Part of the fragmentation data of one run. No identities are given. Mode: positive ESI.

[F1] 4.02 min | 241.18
105.0701 4
107.0858 79
121.1011 7
125.0961 100
135.1169 4
143.1065 20
181.1584 4
194.9433 10
217.9592 7
223.1684 7

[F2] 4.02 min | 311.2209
107.0859 18
109.1014 42
125.0961 24
139.1115 53
151.1115 47
155.1063 28
163.1115 27
177.1271 20
275.1998 42
293.2104 100

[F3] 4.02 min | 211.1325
105.0701 32
119.0856 37
131.0855 28
133.1011 36
147.1165 43
149.0594 24
157.1010 41
175.1116 51
193.1221 100
211.1326 46

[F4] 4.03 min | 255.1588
109.1014 16
125.0962 5
135.1166 6
139.0751 11
149.1324 11
151.1479 10
167.1430 8
191.1430 7
195.1377 100
255.1577 6

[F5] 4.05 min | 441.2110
117.0699 50
121.0649 18
131.0855 24
143.0854 100
147.0802 17
155.0849 15
157.1009 19
159.1167 29
183.1165 25
201.1272 33

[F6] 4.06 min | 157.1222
101.0600 7
111.0808 7
111.1168 10
115.1118 5
115.9645 5
121.1012 54
129.0698 6
139.0753 6
139.1116 100
157.1221 89

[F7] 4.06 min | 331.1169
105.0337 10
121.0285 41
149.0596 70
165.0544 100

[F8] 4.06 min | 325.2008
109.1013 49
125.0961 51
137.0956 48
155.1063 51
163.1120 46
191.1062 45
261.1849 71
289.1785 100
307.1894 70
325.1975 81

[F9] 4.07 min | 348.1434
105.0336 6
121.0285 26
149.0596 70
165.0545 100
173.1169 3

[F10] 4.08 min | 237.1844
107.0858 33
109.0650 26
109.1014 22
127.1118 78
133.1010 48
145.1010 28
149.0233 25
151.1116 100
155.1064 24
219.1012 25

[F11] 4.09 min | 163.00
105.0337 30
116.9663 19
139.9820 100

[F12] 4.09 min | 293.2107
107.0858 24
133.1011 24
147.1166 25
149.0958 39
151.1116 58
153.0908 22
163.1117 24
177.1272 24
275.2000 100
293.2104 88

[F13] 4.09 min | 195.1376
107.0858 79
121.1013 53
131.0852 33
133.1011 64
135.1167 83
149.1324 82
159.1167 65
177.1270 45
177.1636 48
195.1374 100

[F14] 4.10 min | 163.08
105.0337 27
116.9663 24
139.9819 100

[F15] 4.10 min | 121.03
105.0700 7
111.0442 18
115.9702 4
121.0284 100

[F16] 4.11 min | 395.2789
107.0857 30
125.0961 100
127.1117 54
133.1008 22
155.1065 40
165.1272 27
173.1319 23
189.1268 32
209.1533 42
221.1536 23

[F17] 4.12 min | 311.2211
109.1014 56
119.0857 30
133.1010 35
139.1116 56
151.1115 45
155.1064 48
177.1272 30
179.1060 29
275.2001 78
293.2105 100

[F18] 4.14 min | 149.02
105.0337 100
149.0233 18

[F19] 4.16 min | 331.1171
105.0337 13
121.0285 35
149.0596 80
165.0545 100

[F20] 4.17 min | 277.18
107.0858 8
109.1013 4
119.0856 3
121.1013 10
133.1010 4
135.1168 9
149.1324 7
171.1378 8
177.1637 5
277.1771 100

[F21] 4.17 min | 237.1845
107.0858 19
109.0650 22
109.1014 15
123.1169 15
127.1117 73
133.1011 39
143.1065 13
145.1010 24
151.1116 100
155.1065 21

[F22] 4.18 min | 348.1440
105.0337 10
121.0285 12
149.0596 94
165.0545 100

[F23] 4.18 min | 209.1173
107.0493 10
135.0803 100
209.1167 18

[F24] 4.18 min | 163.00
105.0337 19
116.9663 27
139.9820 100

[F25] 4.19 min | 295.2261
107.0858 76
109.1013 43
121.1012 100
123.0806 35
125.0961 58
135.1167 66
149.1323 47
177.1635 80
209.1169 46
277.2154 66

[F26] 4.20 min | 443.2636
107.0857 23
109.1012 10
125.0960 23
135.1165 25
145.1010 10
163.1116 49
181.1219 12
217.1430 45
227.1273 100
283.1526 10

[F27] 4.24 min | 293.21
107.0856 35
119.0855 29
125.0962 35
149.0960 32
151.1116 43
163.1118 29
177.1270 27
257.1890 37
275.1999 100
293.2104 70

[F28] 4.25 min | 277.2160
107.0857 51
119.0856 25
121.1013 55
125.0961 25
133.1012 32
135.1167 66
147.1167 31
149.1322 51
161.1323 24
277.2156 100

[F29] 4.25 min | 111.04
111.0442 45
111.0806 100

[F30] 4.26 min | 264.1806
145.0858 16
228.2319 100

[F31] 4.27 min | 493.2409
189.1115 2
211.0939 3
227.1267 2
228.2320 4
230.2475 8
245.1378 2
249.1094 46
267.1191 3
305.1354 24
493.2387 100

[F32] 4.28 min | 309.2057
107.0494 51
133.0647 67
137.0595 65
161.0595 43
162.0673 73
193.1221 57
235.0751 61
273.1843 39
291.1942 76
309.2028 100

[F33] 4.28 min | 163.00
105.0338 27
116.9663 22
139.9820 100

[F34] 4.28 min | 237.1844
107.0858 27
109.0651 22
109.1014 20
121.1013 16
123.1168 15
127.1118 70
133.1011 43
145.1011 23
151.1116 100
155.1066 21

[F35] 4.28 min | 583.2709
183.0625 11
197.0783 21
211.0936 12
395.1653 23
403.1719 12
409.1823 51
423.1978 28
463.1926 18
523.2153 17
583.2711 100

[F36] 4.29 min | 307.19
107.0857 26
109.1014 27
123.0804 22
135.0804 24
163.0751 66
191.1063 49
205.1221 100
261.1846 29
289.1794 85
307.1878 49

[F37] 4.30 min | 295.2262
107.0858 77
109.1014 54
121.1012 100
123.0805 54
125.0961 64
133.1011 38
135.1167 59
149.1324 56
177.1636 86
277.2156 64

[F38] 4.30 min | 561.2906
125.0961 20
139.0752 19
143.0700 25
157.0857 24
175.0963 43
189.1118 32
199.0962 24
213.1118 100
227.1274 63
387.2007 19

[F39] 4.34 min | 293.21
107.0858 45
123.0806 40
125.0961 42
137.0961 38
149.0961 59
151.1116 74
163.1116 42
173.0596 56
275.1997 100
293.2104 95

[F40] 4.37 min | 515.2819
107.0856 62
109.1014 47
123.0804 62
125.0966 100
131.0854 45
147.0806 40
149.0960 46
189.1114 39
227.1273 46
269.1350 67

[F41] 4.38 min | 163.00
105.0338 32
116.9663 28
139.9820 100

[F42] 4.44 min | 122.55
100.0247 25
105.0336 30
116.9664 100
117.9662 19

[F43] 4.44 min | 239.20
105.0337 36
109.1014 49
119.0857 17
121.1011 18
123.0805 21
123.1169 21
133.1009 20
163.0751 16
203.1790 34
211.2053 100

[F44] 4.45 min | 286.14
112.0758 5
135.0439 14
150.0629 3
171.0439 3
173.0595 3
201.0543 100
286.1431 54

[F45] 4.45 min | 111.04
111.0441 36
111.0552 6
111.0805 100
111.0920 19

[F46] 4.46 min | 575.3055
125.0961 35
139.0752 22
157.0857 31
175.0963 49
189.1119 52
213.1118 92
227.1274 100
245.1377 19
383.2056 29
401.2165 20

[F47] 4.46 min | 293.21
107.0858 51
133.1010 45
135.1167 44
149.0959 53
151.1116 81
163.1114 73
177.1273 45
247.2050 51
275.1999 99
293.2104 100

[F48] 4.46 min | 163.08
105.0337 51
116.9663 26
139.9820 100

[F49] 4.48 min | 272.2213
172.1693 100
200.1642 12
244.2267 7
254.2115 4

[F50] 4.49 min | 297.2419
107.0858 60
109.1014 91
121.1013 97
127.1117 62
135.1167 100
149.1323 76
233.2259 48
243.2102 36
261.2209 60
279.2312 52

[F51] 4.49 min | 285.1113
105.0337 28
149.0595 100
151.1114 3
163.0751 45
267.1955 5

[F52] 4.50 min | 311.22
107.0857 63
109.1014 96
121.1013 63
133.1010 58
137.0957 54
149.1321 58
155.1064 66
167.1065 55
275.1998 100
293.2101 77

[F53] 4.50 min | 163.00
105.0338 56
116.9663 22
139.9820 100

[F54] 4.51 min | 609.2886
197.0784 6
209.0781 29
211.0941 7
213.1117 4
227.1269 6
421.1823 20
423.1977 26
435.1979 18
437.2142 4
609.2852 100

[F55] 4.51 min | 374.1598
105.0337 8
147.0438 100
149.0595 63
191.0699 27

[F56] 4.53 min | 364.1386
105.0337 53
149.0596 100
181.0492 36

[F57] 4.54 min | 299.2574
107.0857 65
109.1014 80
111.1170 75
121.1013 47
125.0960 100
133.1011 58
147.1165 46
161.1321 45
235.1686 43
245.2260 67

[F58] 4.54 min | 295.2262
107.0857 52
109.1014 72
121.1013 48
125.0962 37
133.1011 63
135.1167 47
137.0959 46
151.1115 95
179.1065 36
277.2155 100

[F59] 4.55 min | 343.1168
105.0337 24
133.0283 31
149.0595 100
163.0755 4
177.0543 31

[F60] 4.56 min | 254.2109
100.0759 6
114.0917 4
128.0706 14
137.1324 5
154.1586 4
182.1538 8
198.2213 6
208.2056 11
226.2161 100
254.2109 100

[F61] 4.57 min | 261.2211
121.1012 30
133.1010 19
135.1167 23
147.1166 18
149.0232 19
149.0959 47
161.1322 25
163.1114 17
243.2104 48
261.2206 100

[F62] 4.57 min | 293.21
107.0857 37
119.0856 48
121.1013 35
135.1168 38
137.0959 41
149.0957 45
151.1117 81
163.1115 52
275.1999 82
293.2102 100

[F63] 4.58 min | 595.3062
125.0963 3
183.0989 5
189.1125 3
209.0782 33
227.1269 6
351.1785 3
407.2027 28
409.2185 25
435.1972 14
595.3057 100

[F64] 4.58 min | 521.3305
177.0881 100
207.0986 74
223.1299 6
253.1404 17
283.1508 8
329.1924 8
521.3265 3

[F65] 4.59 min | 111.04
111.0441 32
111.0806 100
111.0921 15

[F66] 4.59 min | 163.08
105.0337 78
116.9663 24
139.9820 100

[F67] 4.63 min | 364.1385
105.0337 50
149.0595 100
181.0492 36

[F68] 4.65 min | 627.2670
213.1117 55
227.1273 100
245.0691 27
263.0797 16
301.0956 12
383.1365 12
401.1469 11
439.1634 79
453.1787 38
457.1731 30

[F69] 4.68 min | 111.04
100.7987 10
103.7794 10
111.0439 100

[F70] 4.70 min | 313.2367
109.1013 22
125.0960 21
133.1010 22
149.0595 21
151.1116 14
165.1272 26
268.2627 25
277.2156 91
295.2262 100
295.2764 15

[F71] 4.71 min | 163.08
105.0337 100
116.9662 16
139.9819 79

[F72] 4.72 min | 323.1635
107.0493 41
133.0647 50
147.0802 20
151.0751 58
161.0594 17
176.0829 100
177.0907 34
185.0959 23
281.1169 15
323.1611 27

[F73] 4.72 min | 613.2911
227.1273 45
245.0691 21
263.0797 12
283.0847 10
301.0951 19
425.1836 100
443.1931 10
453.1781 28
471.1878 8
613.2914 9

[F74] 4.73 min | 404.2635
107.0859 12
125.0961 47
143.1064 10
153.0907 11
171.1012 26
189.1119 100
227.1276 38
245.1373 9
369.2266 86
387.2364 15

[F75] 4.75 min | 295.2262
107.0857 31
109.1015 31
121.1012 31
133.1010 28
135.1168 23
147.1166 24
151.1116 30
165.1271 47
277.2156 100
295.2259 66

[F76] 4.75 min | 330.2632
107.0858 49
109.1014 100
119.0855 48
121.1013 48
135.1167 41
139.1115 56
147.1167 42
155.1064 51
173.1172 52
277.2156 60

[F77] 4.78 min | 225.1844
107.0858 24
109.1013 100
111.0806 19
119.0856 32
121.1014 18
123.1167 46
133.1014 42
147.1164 24
189.1630 32
207.1371 20

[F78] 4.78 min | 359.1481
105.0337 69
121.0285 83
163.0751 92
179.0701 100

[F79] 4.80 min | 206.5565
105.0337 100
106.0369 3
179.0010 17
197.0118 51

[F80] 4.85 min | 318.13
105.0337 23
106.0370 21
107.0396 7
108.0412 3
149.0596 67
150.0629 100
151.0650 67
152.0674 45

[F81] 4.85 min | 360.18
105.0337 28
106.0372 11
121.0283 6
149.0595 100
150.0629 74
163.0745 6
164.0785 4
179.0700 6
180.0731 5
185.0803 5

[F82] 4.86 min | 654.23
337.1040 55
338.1074 100
339.1099 99
340.1125 51

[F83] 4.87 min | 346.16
105.0337 100
106.0370 4
149.0595 61
150.0628 3
220.9920 12
247.0076 29
273.0233 18
291.0337 17

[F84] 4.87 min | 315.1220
105.0337 28
106.0370 18
107.0395 5
149.0595 100
150.0628 95
151.0649 70

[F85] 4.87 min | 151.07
105.0337 76
106.0370 60
107.0394 100

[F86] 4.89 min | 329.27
105.0337 25
121.1011 4
149.0595 100
163.0751 39

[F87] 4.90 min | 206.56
105.0338 100
179.0012 23
197.0119 47

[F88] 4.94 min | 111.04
111.0442 38
111.0550 7
111.0807 100
111.0919 19

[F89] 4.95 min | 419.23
123.0077 16
141.0180 61
159.0286 59
169.0129 65
187.0234 100
197.0807 3
215.0182 17
225.0754 4

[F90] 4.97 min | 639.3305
125.0959 4
189.1117 5
211.0937 27
225.1093 13
227.1273 13
241.1429 5
437.2139 24
451.2296 45
465.2455 4
639.3337 100

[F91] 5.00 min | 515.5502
109.1013 4
119.0852 3
125.0961 13
149.0234 4
149.0598 5
189.1120 12
227.1271 11
230.0705 5
245.1369 4
258.2787 100

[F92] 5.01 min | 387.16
136.9212 10
154.9319 30
172.9426 75
190.9531 51
323.1194 29
341.1299 100
359.1406 12

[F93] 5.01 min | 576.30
111.0442 21
125.0961 5
129.0546 9
169.0857 19
187.0962 100
189.1117 7
227.1273 33
245.1379 5
373.1849 35
559.2742 10

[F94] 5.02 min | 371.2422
107.0857 19
109.1013 20
125.0961 100
127.1117 47
135.0803 8
153.0906 6
171.1013 21
189.1118 37
227.1273 11
371.2396 13

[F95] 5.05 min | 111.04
111.0443 33
111.0806 100
111.0920 26

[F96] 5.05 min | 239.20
105.0337 34
109.1014 100
121.1012 42
123.1168 55
133.1010 42
147.1165 34
187.1163 39
196.1217 51
203.1791 77
221.1895 39

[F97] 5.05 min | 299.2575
107.0858 44
109.1014 100
111.1170 48
123.1169 81
133.1011 57
137.1323 42
141.1272 94
147.1165 44
155.1428 88
245.2257 57

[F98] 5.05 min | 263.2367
109.1013 48
119.0855 27
121.1012 33
123.1168 25
133.1011 38
135.1167 25
147.1167 29
161.1322 30
245.2260 100
263.2364 88

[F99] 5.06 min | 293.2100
127.1116 15
149.0595 55
149.0959 45
163.1115 31
165.1273 17
179.1427 40
223.1324 20
247.2051 45
275.2002 34
293.2108 100

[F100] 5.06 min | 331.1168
105.0337 29
121.0284 38
149.0595 100
165.0544 86
218.9584 6
275.1006 4

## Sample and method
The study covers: Homo sapiens, Felis catus
Acquired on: qExactive
Method: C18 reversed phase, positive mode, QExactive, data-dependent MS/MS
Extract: 70% methanol swab extract
Study: Fermentation Festival Samples GNPS
Keywords: Fermentation
Repository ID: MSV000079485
